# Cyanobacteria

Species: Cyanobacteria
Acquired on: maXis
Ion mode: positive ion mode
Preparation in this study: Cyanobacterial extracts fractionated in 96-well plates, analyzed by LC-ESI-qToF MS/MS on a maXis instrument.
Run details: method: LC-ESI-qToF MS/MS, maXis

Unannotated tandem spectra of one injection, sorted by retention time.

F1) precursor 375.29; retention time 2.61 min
152.14, 7; 281.92, 9; 294.96, 8; 301.10, 7; 302.02, 9; 324.39, 8; 331.07, 8; 345.28, 8; 374.89, 11; 375.29, 100

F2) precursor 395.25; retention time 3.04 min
165.08, 8; 180.97, 7; 231.03, 7; 231.10, 7; 237.11, 10; 265.61, 7; 324.96, 7; 360.94, 9; 393.21, 9; 395.24, 100

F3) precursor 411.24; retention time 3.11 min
193.09, 22; 223.13, 24; 265.14, 11; 302.18, 11; 324.20, 13; 335.18, 14; 365.19, 31; 366.20, 16; 409.22, 34; 411.24, 100

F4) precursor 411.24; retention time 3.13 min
209.12, 11; 223.09, 11; 223.13, 11; 334.92, 9; 335.18, 13; 365.19, 18; 366.20, 11; 393.22, 10; 409.21, 11; 411.23, 100

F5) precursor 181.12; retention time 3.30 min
97.97, 3; 101.00, 12; 107.09, 4; 119.09, 4; 121.10, 4; 135.12, 12; 141.95, 4; 162.98, 3; 163.11, 10; 181.12, 100

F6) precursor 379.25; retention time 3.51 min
135.85, 5; 175.08, 5; 186.04, 4; 191.05, 4; 241.03, 4; 295.20, 5; 296.84, 5; 362.51, 4; 377.23, 17; 379.25, 100

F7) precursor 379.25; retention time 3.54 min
164.08, 5; 205.13, 4; 301.16, 5; 303.13, 5; 304.11, 4; 328.00, 5; 331.24, 5; 377.23, 14; 379.25, 100; 379.44, 7

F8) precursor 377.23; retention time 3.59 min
138.06, 9; 138.09, 9; 173.05, 9; 179.06, 15; 185.10, 8; 193.09, 9; 301.20, 9; 375.21, 31; 375.29, 69; 377.23, 100

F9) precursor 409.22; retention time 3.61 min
141.06, 10; 223.13, 9; 304.16, 10; 305.17, 10; 359.22, 11; 363.18, 28; 375.22, 26; 391.20, 10; 407.21, 13; 409.22, 100

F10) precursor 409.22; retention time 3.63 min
235.13, 20; 261.14, 14; 291.15, 14; 305.17, 28; 345.16, 27; 360.22, 16; 363.18, 38; 375.22, 21; 377.22, 14; 409.22, 100

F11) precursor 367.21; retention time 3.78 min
207.10, 60; 211.97, 13; 221.12, 23; 233.12, 12; 235.14, 12; 275.12, 15; 279.12, 23; 333.20, 24; 365.15, 11; 367.21, 100

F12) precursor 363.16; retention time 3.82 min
121.07, 4; 173.07, 4; 207.10, 6; 231.15, 4; 237.11, 5; 279.70, 4; 319.12, 6; 331.70, 4; 336.23, 4; 363.15, 100

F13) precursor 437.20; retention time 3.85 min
135.00, 6; 193.03, 7; 215.11, 6; 277.14, 6; 337.16, 7; 363.15, 21; 434.23, 7; 435.23, 12; 437.19, 100; 437.25, 7

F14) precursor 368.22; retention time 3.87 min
64.02, 10; 205.12, 11; 207.10, 100; 221.12, 37; 279.12, 15; 299.20, 10; 333.20, 35; 334.20, 19; 368.21, 42; 368.24, 12

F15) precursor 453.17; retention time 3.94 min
133.10, 3; 185.05, 3; 230.97, 3; 252.07, 3; 295.13, 3; 333.17, 3; 375.30, 3; 386.43, 3; 451.31, 3; 453.17, 100

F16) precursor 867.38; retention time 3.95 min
217.98, 5; 432.05, 6; 453.17, 100; 453.24, 6; 454.17, 28; 455.17, 15; 456.24, 5; 513.18, 8; 721.56, 6; 867.36, 5

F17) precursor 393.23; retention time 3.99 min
194.13, 11; 235.13, 17; 249.14, 17; 250.15, 46; 251.16, 17; 306.18, 13; 347.18, 38; 390.26, 15; 391.21, 12; 393.22, 100

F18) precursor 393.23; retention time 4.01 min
191.07, 17; 235.13, 20; 249.15, 19; 250.15, 35; 276.16, 11; 279.16, 14; 306.18, 16; 347.18, 18; 348.19, 14; 393.23, 100

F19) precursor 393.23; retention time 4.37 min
249.15, 25; 277.14, 17; 279.16, 51; 307.15, 18; 309.16, 20; 323.18, 21; 347.19, 57; 373.19, 20; 391.21, 96; 393.22, 100

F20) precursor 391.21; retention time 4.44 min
236.14, 17; 249.15, 12; 261.14, 23; 277.14, 15; 279.16, 25; 287.16, 13; 323.18, 14; 345.16, 12; 346.16, 12; 391.21, 100

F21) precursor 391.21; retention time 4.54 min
194.12, 4; 261.15, 27; 262.16, 7; 275.16, 5; 278.14, 4; 279.16, 20; 280.16, 4; 345.17, 20; 346.17, 7; 391.21, 100

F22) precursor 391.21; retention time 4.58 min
193.12, 8; 261.14, 24; 275.16, 12; 277.14, 11; 279.16, 13; 304.16, 12; 323.19, 8; 345.17, 23; 347.18, 10; 391.21, 100

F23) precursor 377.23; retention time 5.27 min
235.13, 21; 236.13, 6; 275.17, 7; 290.19, 10; 291.18, 8; 331.19, 47; 359.22, 10; 360.22, 6; 375.28, 21; 377.23, 100

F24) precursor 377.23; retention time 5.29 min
203.11, 3; 235.13, 11; 263.16, 3; 289.18, 4; 331.19, 49; 332.19, 11; 359.22, 5; 360.22, 3; 375.29, 13; 377.23, 100

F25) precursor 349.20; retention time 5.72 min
173.14, 5; 175.12, 7; 205.99, 6; 274.08, 7; 279.15, 8; 279.17, 7; 347.23, 13; 349.20, 100; 349.24, 11; 349.29, 7

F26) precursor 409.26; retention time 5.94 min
46.43, 9; 193.09, 14; 211.09, 26; 245.05, 14; 271.09, 15; 291.14, 8; 323.19, 8; 325.65, 8; 335.21, 14; 409.26, 100

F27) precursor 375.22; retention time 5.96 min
137.10, 7; 175.15, 7; 273.55, 8; 291.17, 8; 318.21, 8; 329.17, 23; 330.22, 7; 355.21, 9; 375.21, 100; 375.29, 23

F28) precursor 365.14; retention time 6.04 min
165.13, 5; 179.44, 6; 190.08, 5; 307.94, 5; 333.25, 5; 362.23, 5; 363.25, 11; 365.13, 100; 365.22, 6; 365.26, 11

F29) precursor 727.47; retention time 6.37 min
111.11, 7; 209.02, 7; 249.07, 6; 459.25, 8; 482.30, 7; 573.31, 9; 660.07, 7; 668.86, 7; 681.06, 7; 727.46, 100

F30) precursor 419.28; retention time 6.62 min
229.12, 8; 296.12, 7; 319.22, 15; 325.62, 7; 340.20, 8; 359.21, 7; 417.32, 8; 417.76, 7; 419.18, 10; 419.28, 100
